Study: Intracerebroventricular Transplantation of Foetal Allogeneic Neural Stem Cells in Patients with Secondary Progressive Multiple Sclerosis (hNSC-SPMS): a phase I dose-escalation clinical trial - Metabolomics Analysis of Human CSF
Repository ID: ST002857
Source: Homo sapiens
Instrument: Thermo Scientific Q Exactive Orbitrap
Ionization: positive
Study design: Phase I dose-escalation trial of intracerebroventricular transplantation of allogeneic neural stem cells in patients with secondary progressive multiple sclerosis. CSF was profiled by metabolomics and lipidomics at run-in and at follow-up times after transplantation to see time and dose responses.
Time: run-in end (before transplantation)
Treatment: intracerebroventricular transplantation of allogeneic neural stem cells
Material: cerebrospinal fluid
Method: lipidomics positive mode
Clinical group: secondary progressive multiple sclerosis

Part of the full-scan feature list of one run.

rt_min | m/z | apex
2.56 | 261.1485 | 6.6e4
2.56 | 667.1763 | 4.1e4
2.56 | 723.1428 | 3.9e4
2.56 | 464.3735 | 3.9e4
2.56 | 454.2930 | 2.2e4
2.58 | 690.1396 | 1.2e5
2.58 | 259.1905 | 6.3e4
2.58 | 388.3422 | 2.4e4
2.58 | 301.2374 | 2.0e4
2.60 | 172.0969 | 1.3e4
2.63 | 169.1336 | 1.9e4
2.63 | 218.1753 | 1.4e4
2.65 | 312.3262 | 5.2e4
2.65 | 688.1593 | 2.8e4
2.65 | 474.2683 | 2.0e4
2.65 | 208.1335 | 1.5e4
2.67 | 642.2106 | 1.7e5
2.67 | 321.3154 | 8.4e4
2.67 | 683.2370 | 6.5e4
2.67 | 396.3950 | 3.4e4
2.67 | 136.7348 | 1.8e4
2.67 | 140.1046 | 1.4e4
2.67 | 202.1802 | 1.2e4
2.69 | 441.2972 | 3.2e4
2.69 | 247.1666 | 2.9e4
2.69 | 477.3690 | 2.8e4
2.69 | 210.1065 | 1.6e4
2.69 | 452.3948 | 1.5e4
2.69 | 223.1443 | 1.2e4
2.71 | 776.2322 | 1.6e5
2.71 | 817.2586 | 1.4e5
2.71 | 419.3157 | 1.2e5
2.71 | 368.4253 | 4.0e4
2.71 | 462.2939 | 1.5e4
2.73 | 556.4422 | 1.6e4
2.76 | 197.1286 | 1.7e4
2.76 | 633.1919 | 1.6e4
2.76 | 355.2846 | 1.4e4
2.76 | 158.1541 | 1.2e4
2.78 | 366.3734 | 9.2e4
2.78 | 762.1791 | 6.6e4
2.78 | 433.3315 | 3.8e4
2.78 | 614.4839 | 1.4e4
2.80 | 445.2334 | 2.2e4
2.80 | 459.2856 | 2.2e4
2.80 | 507.2860 | 2.0e4
2.80 | 598.2008 | 1.6e4
2.80 | 546.4006 | 1.2e4
2.82 | 850.2512 | 2.2e4
2.82 | 359.1195 | 1.4e4
2.82 | 399.2279 | 1.3e4
2.84 | 505.4005 | 5.4e4
2.84 | 469.3293 | 3.5e4
2.84 | 340.3579 | 3.0e4
2.86 | 447.3472 | 1.6e5
2.86 | 519.3436 | 2.3e4
2.89 | 425.3632 | 2.0e4
2.89 | 161.0962 | 1.3e4
2.91 | 461.3624 | 2.0e4
2.91 | 512.4162 | 1.5e4
2.91 | 424.3638 | 1.5e4
2.93 | 663.4540 | 1.8e5
2.93 | 750.5586 | 6.9e4
2.93 | 764.5746 | 2.2e4
2.93 | 496.4209 | 1.6e4
2.93 | 184.1699 | 1.3e4
2.93 | 744.2620 | 1.3e4
2.95 | 223.1212 | 4.8e4
2.95 | 665.4604 | 1.9e4
2.95 | 181.0147 | 1.4e4
2.97 | 195.0542 | 4.0e4
2.97 | 300.0244 | 3.1e4
2.99 | 245.1409 | 1.1e5
2.99 | 179.0766 | 8.1e4
2.99 | 394.3464 | 3.4e4
2.99 | 277.0083 | 2.8e4
3.02 | 327.0952 | 3.9e4
3.02 | 237.0648 | 2.1e4
3.02 | 223.0840 | 1.7e4
3.02 | 144.0327 | 1.4e4
3.04 | 204.1139 | 1.6e5
3.04 | 246.1370 | 1.3e5
3.04 | 303.0778 | 1.3e5
3.04 | 199.9991 | 1.3e5
3.04 | 342.0714 | 8.5e4
3.04 | 218.1066 | 8.5e4
3.04 | 158.0490 | 5.3e4
3.04 | 184.0570 | 4.9e4
3.04 | 383.0478 | 4.9e4
3.04 | 362.1045 | 3.6e4
3.04 | 198.9891 | 3.1e4
3.04 | 140.9859 | 2.8e4
3.04 | 368.0717 | 2.7e4
3.04 | 282.0137 | 2.5e4
3.04 | 363.0990 | 2.1e4
3.04 | 141.9835 | 1.8e4
3.04 | 307.0122 | 1.7e4
3.04 | 338.9680 | 1.7e4
3.04 | 182.0665 | 1.7e4
3.04 | 341.0372 | 1.4e4
3.06 | 319.0554 | 9.5e4
3.06 | 201.0974 | 5.9e4
3.06 | 222.1244 | 3.9e4
3.06 | 328.0908 | 3.4e4
3.06 | 258.9978 | 3.3e4
3.06 | 183.0118 | 2.9e4
3.06 | 162.0666 | 2.6e4
3.06 | 219.1443 | 2.6e4
3.06 | 341.0012 | 2.4e4
3.06 | 348.1239 | 2.3e4
3.06 | 183.0481 | 2.0e4
3.06 | 227.0562 | 1.9e4
3.06 | 144.1020 | 1.5e4
3.06 | 242.0895 | 1.3e4
3.08 | 237.1011 | 7.0e4
3.08 | 216.0910 | 3.8e4
3.08 | 202.1290 | 3.2e4
3.08 | 219.0543 | 3.1e4
3.08 | 240.9866 | 2.7e4
3.08 | 242.1238 | 2.1e4
3.08 | 187.0565 | 2.1e4
3.08 | 325.0597 | 1.6e4
3.10 | 204.0903 | 6.7e4
3.10 | 221.0872 | 5.8e4
3.10 | 303.1141 | 4.5e4
3.10 | 176.9832 | 3.7e4
3.10 | 321.0802 | 3.3e4
3.10 | 186.0857 | 2.7e4
3.10 | 221.1599 | 2.6e4
3.10 | 369.0673 | 2.4e4
3.10 | 317.0223 | 2.2e4
3.10 | 361.0416 | 1.9e4
3.12 | 326.0938 | 1.3e5
3.12 | 346.1262 | 1.2e5
3.12 | 347.1216 | 9.7e4
3.12 | 199.0014 | 7.7e4
3.12 | 301.0448 | 7.5e4
3.12 | 261.1551 | 5.3e4
3.12 | 285.0666 | 4.0e4
3.12 | 163.0636 | 3.2e4
3.12 | 522.5978 | 2.2e4
3.12 | 217.0750 | 2.0e4
3.12 | 187.0829 | 1.9e4
3.15 | 237.1376 | 5.3e4
3.15 | 205.0858 | 3.8e4
3.15 | 244.1146 | 2.4e4
3.15 | 198.0802 | 2.0e4
3.15 | 225.0090 | 1.9e4
3.15 | 284.0832 | 1.9e4
3.15 | 247.1402 | 1.6e4
3.15 | 467.1255 | 1.5e4
3.17 | 219.1270 | 2.7e4
3.17 | 246.1440 | 2.0e4
3.17 | 261.0308 | 1.7e4
3.17 | 274.9753 | 1.6e4
3.17 | 358.0492 | 1.6e4
3.17 | 319.0302 | 1.5e4
3.17 | 331.1084 | 1.4e4
3.19 | 361.1023 | 1.6e5
3.19 | 750.5588 | 9.6e4
3.19 | 764.5744 | 5.0e4
3.19 | 247.1141 | 4.9e4
3.19 | 303.0526 | 3.4e4
3.19 | 177.0184 | 1.9e4
3.19 | 568.5670 | 1.9e4
3.21 | 219.0303 | 9.8e4
3.21 | 512.5043 | 7.1e4
3.21 | 680.4807 | 6.1e4
3.21 | 241.1229 | 3.1e4
3.21 | 199.0757 | 3.1e4
3.21 | 319.0918 | 2.7e4
3.21 | 348.0989 | 2.5e4
3.21 | 224.0980 | 2.2e4
3.21 | 610.1846 | 1.6e4
3.23 | 177.0436 | 2.0e5
3.23 | 279.1482 | 1.4e5
3.23 | 550.6290 | 1.1e5
3.23 | 263.1454 | 9.3e4
3.23 | 175.0644 | 8.2e4
3.23 | 260.1536 | 4.8e4
3.23 | 239.1261 | 3.6e4
3.23 | 200.9968 | 3.4e4
3.23 | 139.9880 | 3.0e4
3.23 | 228.0829 | 2.4e4
3.23 | 377.0799 | 2.4e4
3.23 | 201.1085 | 2.4e4
3.23 | 200.0345 | 2.1e4
3.23 | 302.0481 | 1.9e4
3.23 | 220.0278 | 1.7e4
3.23 | 381.2978 | 1.4e4
3.23 | 238.0612 | 1.3e4
3.26 | 203.0880 | 1.7e5
3.26 | 265.1682 | 1.1e5
3.26 | 345.0997 | 7.6e4
3.26 | 218.0325 | 3.9e4
3.26 | 244.0608 | 2.4e4
3.26 | 278.2457 | 1.5e4
3.28 | 551.5038 | 5.1e4
3.28 | 279.1119 | 2.9e4
3.28 | 217.1113 | 2.6e4
